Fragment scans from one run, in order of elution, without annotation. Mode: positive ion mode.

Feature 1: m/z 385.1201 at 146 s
         m/z         相対強度
     96.0487            6
    110.0743            6
    112.0554           98
    120.0491            7
    120.0858            6
    136.0819            6
    144.0677           17
    147.0599           74
    162.0613            7
    165.0267            9
    173.1338           12
    183.0391            8
    190.0653          100
    191.0037            6
    191.0684            9
    201.0471           12
    209.0165           21
    227.0289           17
    242.0585            6
    245.0350           36
    263.0494            6
    361.0636            8

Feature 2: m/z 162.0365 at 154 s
         m/z         相対強度
     65.0453            3
     79.0615            5
     89.0439           31
     90.0470            3
     91.0604            6
    105.0491            6
    106.0705            8
    107.0536           12
    116.0542          100
    117.0601           14
    119.0237           10
    126.0395            3
    128.0296            4
    133.0582            6
    134.0643           29
    135.0673            4
    143.0398            3
    144.0497           71
    145.0565           19
    146.0640           10
    148.0143            5
    148.0445            7

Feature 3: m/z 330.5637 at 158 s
         m/z         相対強度
    134.0652            4
    144.0491            5
    162.0594          100
    163.0629           10
    190.0541            5
    192.0370            4
    202.0215            8
    208.0639            3
    210.0482            8
    220.0319           10
    228.0572            5
    236.0275            3
    238.0425           14
    246.0109            6
    254.0370            6
    256.0527           12
    264.0213           18
    282.0316           37
    283.0341            4
    300.0416            5

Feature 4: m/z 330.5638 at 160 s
         m/z         相対強度
    134.0648            4
    144.0491            5
    162.0596          100
    163.0626           10
    190.0544            5
    192.0373            5
    202.0220            8
    208.0638            3
    210.0481            9
    218.0166            2
    220.0320           10
    228.0582            5
    236.0269            3
    238.0423           14
    246.0111            7
    254.0371            7
    256.0525           12
    264.0214           16
    282.0319           36
    283.0354            4
    300.0421            5

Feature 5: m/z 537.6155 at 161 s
         m/z         相対強度
    162.0595          100
    163.0627           10
    190.0539           31
    191.0584            4
    208.0644           45
    209.0679            7
    236.0428            4
    246.0103            7
    264.0212           19
    265.0252            2
    282.0315           49
    283.0355            5
    300.0425            8
    453.0628           64
    454.0660           17
    455.0662            3
    471.0730           20
    472.0758            5

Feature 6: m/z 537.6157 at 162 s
         m/z         相対強度
    162.0597          100
    163.0621           11
    190.0543           33
    191.0589            4
    208.0649           42
    209.0687            6
    236.0444            3
    246.0103            8
    264.0218           19
    265.0242            4
    282.0323           45
    283.0358            7
    300.0415            7
    328.0396            3
    411.0808            4
    439.0740            4
    453.0621           61
    454.0644           12
    455.0681            3
    471.0731           21
    472.0777            4

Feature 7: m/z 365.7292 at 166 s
         m/z         相対強度
     72.0877           51
     84.0870           26
    102.0614           16
    110.0771           26
    120.0865           15
    128.1116           19
    129.1077           42
    130.0913           32
    141.0705           18
    147.1183           47
    158.0961           55
    162.0592           42
    173.1331          100
    183.1186           20
    186.0922           41
    201.1273           43
    214.1223           42
    246.1830           25
    268.0430           17
    282.0327           23
    285.1589           40
    315.1703           17

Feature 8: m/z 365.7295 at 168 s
         m/z         相対強度
     72.0871           66
     84.0864           29
    100.0803           19
    120.0851           14
    127.0913           16
    128.1125           21
    129.1077           23
    130.0911           35
    137.0650           27
    147.1174           56
    158.0958           42
    162.0599           32
    173.1330          100
    183.1156           16
    186.0918           35
    186.1283           14
    201.1286           48
    214.1236           31
    250.1498           20
    282.0323           18
    285.1584           19
    315.1700           37

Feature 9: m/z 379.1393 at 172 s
         m/z         相対強度
     70.0706           19
     86.1020           31
    110.0765           23
    116.0761           12
    120.0852           21
    130.0901           15
    136.0800           12
    156.0814           13
    162.0564           12
    188.0750           21
    204.0925           13
    216.0910          100
    217.0950           22
    218.1059           15
    230.1041           13
    234.1289           52
    240.0930           16
    242.1060           12
    246.1025           26
    282.0361           12
    286.0992           44
    287.1050           13

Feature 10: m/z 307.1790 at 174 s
         m/z         相対強度
     70.0719          100
     84.0862           10
     86.1022            9
    110.0769           18
    112.0919           75
    120.0857            8
    128.0764           11
    129.1089            6
    130.0703            9
    136.0792            7
    137.0635           33
    156.0848            9
    162.0594           11
    170.1010           17
    203.0367            7
    221.0484           12
    221.1680           13
    264.2137           10
    266.1912            7
    282.0318            7
    305.1611           12
    307.1802           21

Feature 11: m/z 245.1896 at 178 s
         m/z         相対強度
     69.0744            6
     70.0721            3
     84.0877           10
     86.1023          100
     87.1068            6
    101.0640            3
    102.0967            3
    107.0538            3
    115.0630            4
    119.0913            3
    120.0858            5
    127.0821            6
    132.0491            3
    132.1069            3
    140.0568            4
    162.0621            5
    168.0875            3
    178.1429            4
    187.1039            6
    202.0177            3
    220.0297            3
    238.0402            5

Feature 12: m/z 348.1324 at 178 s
         m/z         相対強度
     70.0715           14
     72.0871           10
     86.1026           30
    110.0755           16
    120.0863           11
    127.0912           12
    129.1079           12
    132.0495           49
    142.0911           10
    155.0844           17
    157.1035           11
    175.1247           11
    187.1108           26
    244.1100           43
    248.1432           22
    284.0186           17
    300.0158           18
    302.0273           17
    329.1171           12
    330.1225          100
    331.1263           17
    348.1334           84

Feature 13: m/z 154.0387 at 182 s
         m/z         相対強度
    102.0499            8
    104.0555            5
    105.0504            5
    107.0536            7
    117.0613            7
    128.0544           71
    129.0615          100
    130.0692           48
    132.0493           45
    133.0565           11
    144.0498            9
    145.0560            5
    146.0638           64
    147.0667            6

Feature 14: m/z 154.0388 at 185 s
         m/z         相対強度
     91.0564            4
    102.0516           12
    104.0543            4
    105.0411            4
    117.0621            8
    119.0555            4
    128.0542           71
    129.0615          100
    130.0688           30
    132.0501           44
    133.0578           17
    144.0472           10
    145.0600            4
    146.0647           54
    147.0687            5

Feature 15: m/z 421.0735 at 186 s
         m/z         相対強度
     86.1029           11
    110.0770           11
    120.0849            9
    130.0913            9
    136.0797           12
    146.0651           15
    204.0395            9
    220.0324           13
    222.0469           16
    230.0186           20
    238.0436           13
    240.0566           20
    248.0267           53
    249.0318            9
    258.1879           10
    266.0377          100
    275.2146           12
    276.1997           30
    284.0473           13
    321.2213           19
    339.2314           38
    418.1331           11

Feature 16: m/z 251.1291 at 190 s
         m/z         相対強度
    107.0545          100
    110.0752           17
    112.1176           31
    120.0851           19
    146.0651           23
    155.1226           32
    156.1249           20
    172.0901           18
    177.0447           18
    198.0726           19
    202.0218           26
    204.0410           22
    210.0548           17
    214.0985           15
    216.0782           22
    220.0319           20
    225.0952           29
    226.0988           27
    234.9546           21
    238.0422           42
    243.0909           63
    248.0272           15

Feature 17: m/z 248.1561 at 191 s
         m/z         相対強度
     84.0868           18
     91.0600            9
    103.0591            7
    104.0673            6
    107.0541           17
    112.1171           19
    113.0757           11
    119.0541            9
    120.0624           10
    131.0540           10
    133.1059            5
    155.1228           60
    156.1252            5
    179.0892            7
    182.0765            7
    197.0995            5
    207.0840            5
    210.0718           13
    211.0782            5
    225.0948          100
    226.0983           13
    229.2076            5

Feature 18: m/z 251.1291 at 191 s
         m/z         相対強度
     84.0871           25
     91.0596           20
    104.0661           11
    105.0731           10
    107.0545           74
    108.0564           14
    112.1174           53
    113.0765           20
    113.1206           13
    120.0609           10
    129.1438           10
    131.0534           16
    155.1226           79
    156.1261           36
    182.0771           12
    206.1204           10
    210.0719           19
    211.0759           20
    225.0942          100
    226.0991           86
    227.1018           15
    234.9545            9

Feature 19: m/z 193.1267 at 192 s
         m/z         相対強度
     91.0595            8
    104.0553            2
    105.0751           13
    117.0617            2
    118.0710            3
    128.0546           48
    129.0538            6
    131.0900            2
    132.0490           19
    133.0514            2
    133.1059           16
    146.0648          100
    147.0678           13
    191.1574            2

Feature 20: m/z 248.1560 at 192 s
         m/z         相対強度
     84.0867           12
     91.0597            8
    103.0595            6
    104.0669            5
    107.0544           12
    112.1174           23
    113.0760           12
    119.0539            7
    120.0622           10
    129.1440            5
    131.0540           11
    155.1228           60
    156.1253            4
    178.0817            4
    179.0896            7
    182.0765            7
    197.1008            4
    207.0851            5
    210.0718           15
    211.0772            6
    225.0950          100
    226.0983           13

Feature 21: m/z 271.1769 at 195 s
         m/z         相対強度
     84.0866           18
    107.0544          100
    112.1172           38
    113.0758           10
    121.0699           15
    129.1435            7
    133.0700            5
    134.0761            5
    135.0490           15
    148.0560            8
    149.0649            7
    150.0721           51
    151.0779            9
    155.1226           43
    163.0797           20
    165.0960           18
    191.0744           36
    205.0209            6
    206.1221           10
    211.0387            5
    223.0305            9
    241.0422            8

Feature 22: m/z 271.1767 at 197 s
         m/z         相対強度
     84.0867           16
    107.0541          100
    108.0576            9
    112.1173           34
    113.0762           12
    119.0549            5
    121.0701           10
    129.1433            5
    134.0772            5
    135.0486           16
    148.0562            7
    149.0638            4
    150.0721           52
    151.0782            6
    155.1225           49
    156.1255            5
    163.0797           18
    165.0959           20
    191.0743           41
    206.1214           11
    211.0374            6
    229.2052            5

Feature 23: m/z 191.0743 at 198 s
         m/z         相対強度
     91.0595            8
    105.0740            5
    116.0555            3
    118.0681            6
    128.0542           43
    129.0591            5
    131.0873            3
    132.0491           17
    133.0328            3
    133.0542            3
    133.1074            5
    146.0646          100
    147.0678           12
    163.0773            4

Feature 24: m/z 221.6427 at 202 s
         m/z         相対強度
     72.0865            3
    105.0496            3
    107.0543          100
    108.0579            6
    116.0542            7
    121.0689            4
    134.0650           13
    144.0493           16
    148.0430            6
    149.0645            3
    162.0596           98
    163.0628            9
    206.1212           17

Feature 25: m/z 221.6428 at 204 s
         m/z         相対強度
     72.0867            3
     92.0545            2
    105.0490            4
    107.0539          100
    108.0569            8
    116.0542            8
    121.0695            4
    134.0651           11
    144.0494           14
    148.0440            5
    149.0646            2
    162.0594           83
    163.0626            8
    206.1220           20

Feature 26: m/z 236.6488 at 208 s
         m/z         相対強度
     72.0882            5
     95.0562            4
    100.0808            5
    107.0548           75
    108.0574            4
    117.0391            6
    118.0722            6
    122.0428            9
    131.0895            4
    137.0643          100
    138.0670           10
    145.0813            6
    147.0966           14
    149.0632            5
    161.1115            4
    173.0760           10
    190.1075            4
    191.0858           26
    206.1201           15
    217.0995           11
    234.9560            7
    235.1142            4

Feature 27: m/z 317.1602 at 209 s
         m/z         相対強度
     84.0859            4
     86.1028            6
     95.0556            4
    110.0765            7
    120.0846            8
    130.0552            5
    130.0670            6
    131.0912            4
    132.0857            4
    146.0674            4
    147.0504            3
    149.1016            4
    159.0957            5
    173.1376            3
    175.0922            4
    188.0753            5
    199.0810            4
    245.1397           99
    246.1413           16
    247.1411            4
    287.0457           13
    317.1602          100

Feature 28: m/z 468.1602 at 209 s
         m/z         相対強度
     72.0872            3
     86.1018            2
    107.0549            2
    110.0764            2
    120.0857            3
    137.0642            6
    205.1379            5
    206.1214           28
    207.1229            2
    235.1472            3
    236.1320           25
    249.1052            2
    250.1476            2
    276.2107            4
    277.1940            5
    294.2204            3
    306.2202            4
    307.2057            5
    324.2328            3
    410.1163            2
    455.2575            7
    468.1592          100

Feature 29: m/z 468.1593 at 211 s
         m/z         相対強度
     72.0875            4
    107.0544            8
    120.0863            3
    137.0648           10
    147.0486            3
    177.0596            3
    179.0737            3
    205.1385            4
    206.1215           67
    207.1236            3
    220.1355            3
    235.1481            5
    236.1326           30
    250.1478           11
    276.2111            3
    277.1947            6
    294.2229            3
    306.2206            3
    307.2053            6
    324.2309            6
    455.2565           34
    468.1600          100

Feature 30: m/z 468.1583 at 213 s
         m/z         相対強度
    107.0537           11
    120.0861           13
    137.0648           16
    145.0309            6
    149.0645            6
    159.0955            6
    177.0581           19
    179.0743            6
    205.1369            8
    206.1214          100
    214.1603            7
    229.1574           12
    235.1481            6
    236.1308           42
    250.1477           21
    276.2087            7
    277.1955            9
    294.2209           11
    307.2033            7
    324.2307            9
    455.2558           37
    468.1584           94

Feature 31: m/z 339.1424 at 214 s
         m/z         相対強度
     70.0724           29
     86.1015           21
    100.0444           19
    116.0759           73
    120.0850           75
    172.0323           38
    180.0863           22
    190.0436           39
    192.0876           20
    205.0869           22
    208.0536           46
    228.1068           61
    244.0995           45
    245.1088          100
    251.1092           39
    253.1040           41
    254.1143           70
    257.1101           37
    260.1125           21
    266.1133           23
    319.1000           37
    329.0849           20

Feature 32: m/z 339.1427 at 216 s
         m/z         相対強度
     70.0717           29
     86.1023           40
    116.0760           60
    120.0862           49
    154.0228           23
    171.0822           24
    172.0325           46
    190.0428           49
    192.0892           25
    205.0907           27
    208.0539           50
    217.0902           29
    228.1062           41
    244.1030           28
    245.1092          100
    251.1086           54
    253.1069           38
    254.1147           66
    257.1103           32
    262.1125           28
    271.1008           26
    319.1015           35

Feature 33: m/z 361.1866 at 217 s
         m/z         相対強度
     84.0875            3
     86.1032            2
    107.0915            2
    110.0760            4
    116.0751            2
    120.0855            4
    130.0706            2
    131.0900            2
    137.0680            3
    196.0639            3
    289.1657          100
    290.1701            7
    291.1713            2
    361.1860           68

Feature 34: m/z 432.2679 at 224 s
         m/z         相対強度
     70.0728            3
     86.1022           13
    110.0754            5
    120.0849            4
    129.1073            4
    136.0807           17
    147.1171            7
    159.0720            4
    159.0956            4
    187.1130            6
    215.1074            4
    216.1262            6
    228.0672          100
    229.0714           10
    255.1158            5
    260.2061            4
    273.1271           19
    274.1253            5
    279.0998           13
    345.1918            3
    429.2456            5
    430.2495            5

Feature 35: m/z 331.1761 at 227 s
         m/z         相対強度
     95.0915            2
    137.1008            5
    155.0890            4
    159.1230            3
    171.1214            3
    185.1374            3
    199.1538            2
    209.1380            3
    211.1498            4
    213.1693            3
    223.1510            3
    241.1993            6
    251.1832            7
    257.1948            3
    259.1557          100
    259.2114            7
    260.1567            8
    269.1935           13
    273.1704            3
    287.2033            9
    297.1902            2
    331.1759           89

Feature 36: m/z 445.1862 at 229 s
         m/z         相対強度
     72.0880            3
     86.1022            7
    110.0764            4
    116.0767            3
    120.0857            8
    130.0729            4
    130.0920            3
    136.0806            5
    159.0954           10
    170.0657            4
    180.1043            4
    185.1687            3
    189.0586            5
    206.1231            9
    299.1397            3
    377.2171           20
    430.1671            4
    442.2160            3
    442.2731            3
    443.2224            3
    443.2871            3
    445.1856          100

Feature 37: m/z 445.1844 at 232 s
         m/z         相対強度
     86.1021            3
    107.0540           17
    120.0846            2
    130.1274           25
    149.0646            4
    180.1043            2
    185.1675            2
    206.1215          100
    207.1242           10
    277.1949            9
    278.1784           21
    279.1805            5
    295.2043           33
    296.2076            7
    377.2192            3
    443.2542            5
    445.1842            5

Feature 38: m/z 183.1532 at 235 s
         m/z         相対強度
     72.0870          100
     97.9727           14
    123.0201            7
    131.9789            6
    133.9858            5
    140.9633            6
    174.9879           11
    176.9848           17

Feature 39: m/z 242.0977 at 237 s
         m/z         相対強度
     94.0466            6
    107.0546            3
    122.0408           15
    137.0644          100
    138.0678            7
    150.0718            6
    160.9958           21
    174.0482            6
    179.0056           32
    180.0109            3
    187.0803            3
    193.0208            4
    197.0164           35
    205.0907            3
    211.0302            5
    211.0779            6
    215.0265           21
    216.0318            4
    228.0349            4
    229.0891           10
    238.0188            3
    242.0999            4

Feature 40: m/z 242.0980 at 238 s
         m/z         相対強度
     94.0460            6
    107.0540            4
    119.0900            6
    122.0400           23
    137.0644          100
    138.0675           11
    150.0711            7
    160.9960           23
    162.0021            5
    169.0704            5
    174.0485            5
    179.0060           31
    187.0797            8
    197.0155           48
    198.0214            6
    210.0216            5
    211.0310            5
    211.0791            7
    215.0268           37
    229.0887           10
    238.0202            4
    242.0949            5

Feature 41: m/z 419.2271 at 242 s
         m/z         相対強度
     81.0767            4
     84.0890            3
     86.1023            2
    120.0875            2
    130.0921            2
    133.1061            3
    137.0641            3
    167.0746            6
    181.0555            4
    206.1210            2
    228.0490            3
    289.1646            2
    347.1529            4
    347.2066          100
    348.2119           16
    349.2104            3
    376.1157            3
    394.1225            4
    416.2755            3
    417.2260            3
    417.2851            3
    419.2285           85

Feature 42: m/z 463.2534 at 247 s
         m/z         相対強度
     86.1021            3
    104.0578            5
    110.0772           12
    120.0867            7
    133.0371           14
    137.0639            7
    150.0629           12
    156.0816           21
    161.1378            3
    192.1073            6
    264.1644            3
    265.1690            3
    281.1908            5
    282.1916            9
    285.1641            4
    344.1755            8
    391.2328           96
    392.2355           19
    393.2376            3
    461.2567            7
    461.3030            4
    463.2537          100

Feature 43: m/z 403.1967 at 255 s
         m/z         相対強度
    120.0859            5
    273.1351            3
    273.1684           10
    331.1755          100
    332.1791           11
    333.1855            2
    345.1883           13
    403.1960           84

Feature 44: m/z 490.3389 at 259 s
         m/z         相対強度
     85.0341           11
     86.1018           15
     95.0910            8
    116.0759           19
    120.0852           46
    144.1073           13
    145.1058            7
    147.1189            7
    180.1060            6
    184.0795            6
    229.1586            9
    233.1704           28
    249.1545            6
    261.1633           16
    263.1414            8
    265.2177            8
    275.2073           16
    293.2128           19
    345.1523            8
    367.1732           10
    488.2498            7
    490.3377          100

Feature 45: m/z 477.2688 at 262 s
         m/z         相対強度
     85.0346            4
     95.0909            2
    109.1063            2
    120.0858            3
    126.0267            2
    187.1487            3
    247.0878            5
    261.2234            2
    279.2349            2
    333.1763            3
    337.2540            3
    347.2035            2
    351.1870           15
    352.1848            3
    369.1978           10
    387.2151            2
    405.2478           72
    406.2508           18
    407.2504            2
    451.1692            3
    475.2375            2
    477.2687          100

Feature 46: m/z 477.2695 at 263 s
         m/z         相対強度
     86.1019            4
     95.0893            4
    126.0262            3
    185.1340            4
    187.1494            5
    209.1352            3
    229.0800            4
    247.0914           10
    287.1210            3
    333.1790            8
    337.2527            3
    351.1878           15
    352.1909            7
    369.1970           15
    405.2484           74
    406.2490           19
    433.1629            5
    451.1725            5
    452.1729            3
    462.2639            4
    475.2631            5
    477.2692          100

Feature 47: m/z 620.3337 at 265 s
         m/z         相対強度
    148.0090           34
    206.1217          100
    207.1229           16
    277.1947           73
    278.1969           16
    373.1797           14
    395.2574           27
    442.2736           10
    454.2722           71
    455.2722           36
    466.2349           17
    467.2415           12
    472.2827           65
    473.2867           21
    484.2508           34
    485.2516           11
    502.2623           39
    503.2659           10
    520.2712           45
    521.2742           12
    538.2777           10
    620.3361           22

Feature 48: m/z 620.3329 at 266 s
         m/z         相対強度
    148.0087           57
    206.1217          100
    207.1229           14
    277.1944           74
    373.1780           20
    395.2571           38
    454.2729           68
    455.2714           24
    466.2345           45
    467.2401           20
    472.2840           57
    473.2852           18
    484.2499           59
    485.2529           19
    502.2606           60
    503.2639           20
    520.2725           71
    521.2754           24
    522.2534           17
    538.2800           17
    591.3183           18
    620.3350           18

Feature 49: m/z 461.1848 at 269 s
         m/z         相対強度
    116.0752           11
    120.0869            6
    130.0550           13
    137.0654           13
    148.0648           12
    177.0576            6
    199.1544            6
    228.0565            7
    250.1475            8
    304.1967            8
    307.0898            6
    323.0927           11
    336.1091            6
    364.1416            9
    372.1567           12
    373.1489           16
    384.1578           10
    392.1535            7
    393.1584            8
    452.1818            7
    459.2812           16
    461.1858          100

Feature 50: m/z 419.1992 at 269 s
         m/z         相対強度
     93.0762            9
    159.0981            8
    173.0537            9
    191.0640           18
    209.0749           27
    231.0959           21
    249.1042           35
    263.1187            9
    273.1708           32
    274.1803           12
    289.1337           25
    295.1422           16
    307.1465           32
    308.1490           12
    345.1913           83
    346.1940           10
    347.1761          100
    348.1800           16
    416.3382           30
    417.2141           63
    417.3436           15
    419.2010           84

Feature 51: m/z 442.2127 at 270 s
         m/z         相対強度
    122.0395            8
    137.0646           89
    138.0671            6
    145.0331           41
    177.0582          100
    178.0633            9
    179.0738            6
    201.0582           14
    206.1217            6
    250.1475           40
    251.1791            6
    256.0619            8
    267.1751           27
    291.0684            9
    297.1155            6
    298.1111            6
    323.0930           52
    324.0984            7
    422.1599           19
    439.1909           15
    440.1919            9
    440.2630            7

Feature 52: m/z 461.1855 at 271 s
         m/z         相対強度
     84.0501           11
    102.0594            7
    120.0865            9
    130.0552           20
    137.0650           12
    148.0642           14
    159.1213            9
    177.0594            7
    228.0513            6
    250.1479           10
    323.0946            7
    336.1188            6
    337.1116            7
    364.1440           14
    372.1522            8
    373.1515           16
    384.1571            7
    384.6593            6
    393.1573            8
    459.2343            7
    459.2860            9
    461.1859          100

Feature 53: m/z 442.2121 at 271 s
         m/z         相対強度
    130.0913            6
    131.0751            7
    133.1067            7
    137.0656           38
    145.0329           37
    149.0643            6
    177.0593          100
    178.0628            9
    179.0750            6
    201.0562            5
    250.1475           21
    256.0641            7
    267.1744           16
    298.1037            6
    323.0932           32
    324.0981            6
    353.2477            7
    375.2393           21
    422.1657            8
    423.2970            6
    439.1857           11
    440.2480            6

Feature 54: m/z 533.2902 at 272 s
         m/z         相対強度
    116.0755           10
    120.0852           15
    126.0258           26
    147.0830           10
    147.1165           14
    148.0085           14
    157.0802           10
    203.0869           14
    247.1704           16
    263.1447           10
    337.2557           14
    351.1882           12
    369.1986           10
    407.2944           11
    408.2764           58
    409.2813           22
    483.2643           10
    483.3546           18
    500.2249           11
    531.2892           44
    531.3289           38
    533.2952          100

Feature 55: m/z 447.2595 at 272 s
         m/z         相対強度
    110.0768            5
    134.0313            5
    136.0669            2
    137.0647            3
    145.1070            2
    156.0816            3
    223.1388            2
    317.1960            3
    351.1848            4
    369.1977            3
    375.2381          100
    376.2407           18
    377.2416            3
    445.2551            4
    447.2585           90

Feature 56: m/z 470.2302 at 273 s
         m/z         相対強度
    110.0756            7
    121.1093            2
    145.1048            2
    156.0809            7
    161.1367            2
    177.0568            3
    180.1078            3
    317.1538            3
    327.1343            3
    345.1466          100
    346.1519           19
    347.1561            4
    349.1689            4
    351.1872            9
    367.1788            3
    369.1993            6
    370.1970            3
    387.2022            3
    422.3034            4
    467.2298            4
    467.2794            4
    468.3133           13

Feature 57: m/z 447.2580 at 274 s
         m/z         相対強度
    110.0760            3
    156.0796            2
    260.0410            2
    351.1866            6
    369.1981            4
    375.2382          100
    376.2404           21
    377.2415            2
    445.2588            4
    447.2585           87

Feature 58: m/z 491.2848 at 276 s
         m/z         相対強度
    120.0857            4
    133.1053            2
    149.1018            3
    189.1320            2
    209.1347            3
    233.1688            6
    247.0889            3
    312.2021            2
    333.1780            3
    349.1646            2
    351.1874           13
    352.1916            2
    367.1845            3
    369.1969           12
    387.2065            4
    419.2644           76
    420.2672           20
    421.2708            4
    488.2965            2
    489.2472            2
    489.3144            4
    491.2849          100

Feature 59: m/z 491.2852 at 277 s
         m/z         相対強度
     86.1015            2
    120.0851            2
    149.0984            2
    209.1357            2
    233.1688            3
    247.0893            2
    333.1755            2
    351.1890            9
    369.1962            6
    370.2035            1
    387.2113            2
    419.2637           74
    420.2667           19
    421.2691            3
    489.3209            2
    491.2845          100

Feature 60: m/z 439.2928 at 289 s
         m/z         相対強度
     85.0342           54
    103.0811           26
    123.0489          100
    123.1223            4
    124.0513            7
    131.0747           86
    132.0796            6
    137.0640           10
    144.1065           14
    145.1065            9
    149.0650            6
    163.0793           11
    177.0560            6
    177.0945            6
    249.1888           23
    250.1929            7
    277.1845           78
    278.1876           18
    379.2170           28
    419.2375            6
    437.2426            6
    439.2901           27

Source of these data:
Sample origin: Mus musculus
Mass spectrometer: impact
Study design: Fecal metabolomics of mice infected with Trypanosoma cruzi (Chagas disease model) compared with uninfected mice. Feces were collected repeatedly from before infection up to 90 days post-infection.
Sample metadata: time: day 10 post-infection; extract: 50% methanol; infection phase: post; health: Chagas disease (infected); treatment: Trypanosoma cruzi infection (CL+Luc); latitude and longitude as deposited: 32.84 N, 117.26 W; method: LC-MS C18 positive ESI, maXis Impact; material: feces
